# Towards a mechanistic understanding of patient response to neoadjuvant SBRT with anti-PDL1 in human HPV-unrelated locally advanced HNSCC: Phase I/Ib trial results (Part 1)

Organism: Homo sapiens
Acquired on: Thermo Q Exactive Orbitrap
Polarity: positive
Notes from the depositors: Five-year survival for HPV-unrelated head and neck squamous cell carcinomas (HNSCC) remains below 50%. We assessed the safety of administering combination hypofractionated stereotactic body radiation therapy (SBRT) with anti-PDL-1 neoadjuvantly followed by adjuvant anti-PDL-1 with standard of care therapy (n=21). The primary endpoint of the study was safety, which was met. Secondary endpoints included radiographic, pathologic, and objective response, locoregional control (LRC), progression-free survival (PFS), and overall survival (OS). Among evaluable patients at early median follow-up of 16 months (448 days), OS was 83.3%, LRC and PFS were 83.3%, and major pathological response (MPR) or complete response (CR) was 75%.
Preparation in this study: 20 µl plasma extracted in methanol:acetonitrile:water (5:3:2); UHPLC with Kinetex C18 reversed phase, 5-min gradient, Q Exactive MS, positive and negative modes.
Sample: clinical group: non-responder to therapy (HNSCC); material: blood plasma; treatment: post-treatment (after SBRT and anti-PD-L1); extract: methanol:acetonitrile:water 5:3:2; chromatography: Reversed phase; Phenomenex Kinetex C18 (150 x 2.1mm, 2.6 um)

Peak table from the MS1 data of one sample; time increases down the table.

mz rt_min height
295.927 4.02 2.5e5
285.041 4.02 1.2e5
122.072 4.02 9.2e4
84.067 4.02 8.6e4
323.981 4.02 8.4e4
658.224 4.02 7.9e4
633.005 4.02 7.7e4
94.066 4.02 6.8e4
388.020 4.02 6.5e4
125.964 4.02 6.5e4
194.118 4.02 6.5e4
188.512 4.02 6.4e4
128.043 4.02 6.0e4
132.068 4.02 6.0e4
383.965 4.02 6.0e4
175.071 4.02 5.5e4
391.284 4.02 5.4e4
182.081 4.02 5.1e4
138.480 4.02 4.8e4
310.022 4.02 4.8e4
157.537 4.02 4.7e4
176.014 4.02 4.6e4
687.016 4.02 4.3e4
126.972 4.02 3.4e5
98.985 4.02 2.7e5
583.207 4.02 1.1e5
179.991 4.02 5.0e4
127.112 4.02 4.6e4
81.071 4.02 3.9e4
244.014 4.03 6.1e4
521.137 4.03 4.8e4
120.085 4.03 4.4e4
153.066 4.03 7.3e4
116.082 4.03 5.4e4
83.082 4.03 4.4e4
236.090 4.04 1.6e5
178.551 4.04 1.6e5
354.012 4.04 1.1e5
131.053 4.04 8.4e4
192.062 4.04 5.3e4
127.075 4.04 4.9e4
188.536 4.04 4.8e4
224.128 4.04 4.1e4
140.082 4.04 4.1e4
73.399 4.04 3.8e4
167.082 4.04 3.4e4
196.523 4.04 2.3e5
124.040 4.04 2.2e5
629.105 4.04 8.4e4
149.071 4.04 7.1e4
470.988 4.04 5.8e4
264.090 4.04 5.1e4
291.013 4.04 5.1e4
233.077 4.04 5.0e4
288.004 4.05 3.0e5
94.547 4.05 1.7e5
634.106 4.05 1.5e5
350.022 4.05 1.5e5
814.179 4.05 1.5e5
293.236 4.05 1.3e5
146.045 4.05 9.1e4
661.085 4.05 6.4e4
332.049 4.05 6.1e4
172.523 4.05 5.4e4
166.064 4.05 5.3e4
242.982 4.05 5.1e4
144.138 4.05 4.4e4
162.065 4.05 4.2e4
383.965 4.06 5.4e4
290.312 4.07 2.0e5
280.163 4.07 5.3e4
108.524 4.07 3.6e4
140.034 4.07 4.0e4
153.091 4.07 3.6e4
113.060 4.08 3.4e5
114.055 4.08 3.3e5
641.108 4.08 2.5e5
708.038 4.08 2.5e5
187.041 4.08 2.4e5
536.165 4.08 1.8e5
190.071 4.08 1.8e5
609.146 4.08 1.7e5
676.047 4.08 1.6e5
363.035 4.08 1.5e5
656.225 4.08 1.4e5
694.020 4.08 1.3e5
872.184 4.08 1.3e5
146.045 4.08 1.1e5
324.002 4.08 8.6e4
343.047 4.08 8.4e4
196.028 4.08 8.1e4
488.999 4.08 7.2e4
469.178 4.08 6.9e4
928.193 4.08 6.6e4
662.057 4.08 6.2e4
126.066 4.08 6.2e4
83.040 4.08 5.9e4
586.191 4.08 5.7e4
338.526 4.08 5.6e4
447.117 4.08 5.2e4
321.022 4.08 5.1e4
197.025 4.08 5.0e4
696.015 4.08 5.0e4
479.047 4.08 4.9e4
256.264 4.08 4.7e4
509.188 4.08 4.3e4
166.050 4.08 4.0e4
128.082 4.08 3.9e4
180.065 4.08 3.9e4
712.993 4.08 3.8e4
184.986 4.08 3.7e4
636.104 4.08 2.9e5
383.983 4.08 2.1e5
660.083 4.08 1.7e5
674.076 4.08 1.5e5
300.024 4.08 1.0e5
387.035 4.08 1.0e5
689.015 4.08 9.6e4
258.030 4.08 8.2e4
379.794 4.08 8.1e4
145.097 4.08 7.5e4
952.169 4.08 6.5e4
174.128 4.08 5.0e4
71.061 4.08 4.8e4
105.111 4.08 4.6e4
647.021 4.08 4.2e4
112.100 4.08 4.1e4
196.126 4.08 4.1e4
108.056 4.08 4.1e4
151.112 4.08 4.1e4
146.053 4.08 4.1e4
79.477 4.08 3.9e4
594.158 4.08 3.7e4
174.076 4.08 3.4e4
124.040 4.09 2.4e5
169.122 4.09 4.5e4
75.101 4.09 4.4e4
317.063 4.09 3.3e4
154.050 4.09 2.8e4
176.512 4.10 6.5e4
94.546 4.11 1.7e5
293.231 4.11 1.4e5
345.017 4.11 1.4e5
299.056 4.11 8.2e4
693.018 4.11 6.4e4
82.023 4.11 6.3e4
70.041 4.11 6.2e4
175.533 4.11 4.3e4
105.091 4.11 4.0e4
199.169 4.11 3.5e4
99.081 4.12 4.3e4
213.983 4.12 3.5e4
181.026 4.12 3.0e4
177.009 4.12 8.1e4
90.508 4.12 4.1e4
102.075 4.12 4.0e4
676.074 4.13 8.4e4
557.175 4.13 5.3e4
140.082 4.13 5.3e4
202.509 4.13 5.1e4
109.076 4.13 4.6e4
675.078 4.13 4.4e4
83.040 4.13 4.1e4
157.537 4.13 3.3e4
115.087 4.14 5.2e4
99.092 4.14 5.0e4
156.077 4.14 4.4e4
115.059 4.14 3.3e4
143.040 4.14 2.4e5
132.068 4.14 8.8e4
372.071 4.14 6.8e4
118.065 4.14 6.0e4
146.060 4.14 3.9e4
137.060 4.14 3.7e4
135.117 4.14 3.0e4
91.028 4.15 6.7e4
299.080 4.15 4.9e4
297.108 4.15 4.1e4
241.216 4.15 4.1e4
158.986 4.15 3.6e4
611.185 4.16 6.9e4
332.206 4.16 5.8e4
538.164 4.16 5.1e4
203.103 4.16 4.8e4
287.149 4.16 4.0e4
167.107 4.16 3.9e4
138.480 4.16 2.8e4
190.090 4.17 1.8e5
527.183 4.17 6.5e4
138.066 4.17 4.2e4
290.310 4.17 1.7e5
151.075 4.17 4.9e4
391.284 4.17 4.8e4
704.212 4.17 4.8e4
594.158 4.17 4.6e4
143.107 4.17 4.0e4
586.192 4.17 4.0e4
110.522 4.18 1.3e5
167.082 4.18 3.3e4
184.097 4.18 3.3e4
112.051 4.18 8.4e4
81.071 4.18 4.9e4
180.065 4.19 5.2e4
264.090 4.19 5.1e4
127.075 4.19 4.8e4
194.118 4.19 4.4e4
370.023 4.19 4.3e4
126.092 4.19 4.3e4
188.536 4.19 4.0e4
164.070 4.19 3.2e4
207.033 4.19 3.2e4
158.037 4.19 2.8e5
585.188 4.19 2.3e5
171.034 4.19 1.5e5
94.546 4.19 1.5e5
263.087 4.19 1.3e5
111.067 4.19 5.5e4
612.183 4.19 5.5e4
122.097 4.19 5.0e4
125.964 4.19 4.7e4
236.149 4.19 4.5e4
83.040 4.19 4.4e4
85.048 4.19 3.6e4
99.513 4.19 3.0e4
89.507 4.20 1.8e5
623.136 4.20 1.3e5
610.184 4.20 1.2e5
257.075 4.20 1.1e5
70.066 4.20 1.0e5
154.123 4.20 6.2e4
629.153 4.20 4.6e4
661.085 4.20 4.0e4
85.068 4.20 4.0e4
99.081 4.20 3.6e4
69.071 4.20 2.7e4
290.304 4.20 1.7e5
656.226 4.20 1.3e5
158.986 4.20 4.5e4
209.154 4.20 3.7e4
181.122 4.20 3.4e4
146.118 4.21 1.0e5
159.036 4.21 6.5e4
321.023 4.21 5.2e4
144.138 4.21 4.4e4
196.126 4.21 4.0e4
213.185 4.21 3.8e4
481.157 4.21 3.8e4
173.079 4.21 3.6e4
110.009 4.21 3.1e4
128.107 4.21 1.4e5
248.095 4.21 8.6e4
166.528 4.21 5.7e4
224.128 4.21 4.9e4
168.016 4.21 4.4e4
124.041 4.21 4.2e4
684.201 4.21 3.8e4
174.113 4.21 3.1e4
290.313 4.23 1.1e5
140.071 4.23 8.7e4
152.995 4.23 6.6e4
82.023 4.23 4.3e4
143.154 4.23 4.2e4
170.118 4.23 3.8e4
137.071 4.23 3.4e4
470.989 4.23 3.3e4
173.030 4.23 9.9e4
142.123 4.23 6.1e4
175.511 4.23 4.8e4
105.091 4.23 3.2e4
88.040 4.24 2.4e5
172.097 4.24 6.4e4
128.082 4.24 4.4e4
140.034 4.24 3.5e4
169.097 4.24 2.4e4
199.029 4.24 1.5e5
100.113 4.24 8.6e4
131.534 4.24 4.3e4
192.062 4.24 2.9e4
90.508 4.25 4.8e4
88.113 4.25 4.6e4
877.277 4.25 3.0e4
180.102 4.26 4.0e4
110.522 4.26 9.6e4
113.108 4.26 6.1e4
98.014 4.26 5.6e4
75.101 4.26 3.7e4
149.060 4.26 2.9e4
135.117 4.27 3.0e4
224.068 4.27 2.3e4
290.309 4.28 1.7e5
195.138 4.28 3.4e4
150.077 4.28 2.7e4
321.023 4.29 5.6e4
171.993 4.29 3.1e4
85.048 4.29 3.0e4
694.019 4.29 2.9e4
150.027 4.29 2.8e4
292.966 4.30 5.0e4
99.092 4.30 4.4e4
952.170 4.30 3.8e4
164.070 4.30 3.6e4
521.137 4.30 3.6e4
481.157 4.30 3.3e4
184.097 4.30 3.2e4
382.990 4.30 3.1e4
125.024 4.30 3.0e4
137.071 4.30 2.8e4
629.152 4.31 3.9e4
168.102 4.31 3.2e4
612.182 4.31 3.1e4
99.081 4.31 2.7e4
373.017 4.31 2.7e4
193.122 4.31 2.3e4
81.046 4.31 2.2e4
303.023 4.32 4.1e4
128.062 4.32 2.5e4
137.133 4.32 2.0e4
71.061 4.33 3.3e4
133.101 4.33 2.7e4
164.070 4.34 3.4e4
256.263 4.34 2.9e4
704.211 4.35 3.7e4
307.113 4.35 5.1e4
108.056 4.35 3.7e4
557.174 4.35 3.7e4
150.077 4.35 3.7e4
658.223 4.35 3.7e4
357.066 4.35 3.2e4
157.061 4.35 2.6e4
111.067 4.35 2.6e4
295.932 4.36 1.3e5
293.236 4.36 6.3e4
350.015 4.36 4.5e4
429.089 4.36 3.7e4
180.102 4.36 3.6e4
138.091 4.36 3.2e4
297.243 4.36 2.9e4
146.060 4.36 2.8e4
877.277 4.36 2.8e4
128.062 4.36 2.6e4
290.305 4.37 1.4e5
70.041 4.37 3.7e4
116.002 4.37 2.9e4
152.082 4.37 2.7e4
369.351 4.37 2.6e4
200.092 4.37 2.5e4
103.039 4.37 1.2e5
110.522 4.37 5.1e4
217.105 4.37 3.9e4
237.221 4.38 3.2e4
447.099 4.38 3.1e4
228.232 4.38 3.1e4
172.170 4.38 2.5e4
109.029 4.38 2.5e4
168.016 4.39 3.0e4
324.002 4.39 2.8e4
107.086 4.39 2.6e4
176.972 4.39 2.6e4
200.128 4.40 2.7e4
196.154 4.41 3.2e4
178.009 4.41 3.8e4
70.041 4.41 3.4e4
148.097 4.41 3.3e4
331.284 4.41 3.0e4
147.076 4.41 3.0e4
195.526 4.41 2.7e4
391.109 4.41 2.7e4
201.972 4.41 2.4e4
293.008 4.42 4.0e4
281.247 4.42 3.4e4
85.085 4.42 2.9e4
73.029 4.42 1.9e4
382.990 4.42 3.5e4
69.034 4.42 2.7e4
169.061 4.42 2.6e4
127.075 4.44 5.5e4
207.033 4.44 2.9e4
133.101 4.44 2.8e4
293.232 4.45 4.9e4
557.174 4.45 4.0e4
91.543 4.45 3.6e4
332.206 4.45 3.4e4
393.002 4.45 2.8e4
194.118 4.45 2.6e4
337.062 4.45 1.4e5
358.021 4.45 5.0e4
538.146 4.45 4.3e4
287.149 4.45 4.0e4
684.202 4.45 3.9e4
137.987 4.45 3.8e4
667.175 4.45 3.8e4
510.186 4.45 3.6e4
198.992 4.45 3.4e4
105.091 4.45 3.3e4
71.061 4.45 3.1e4
97.065 4.45 3.0e4
730.243 4.45 3.0e4
149.060 4.45 2.9e4
174.034 4.45 2.8e4
117.960 4.45 2.7e4
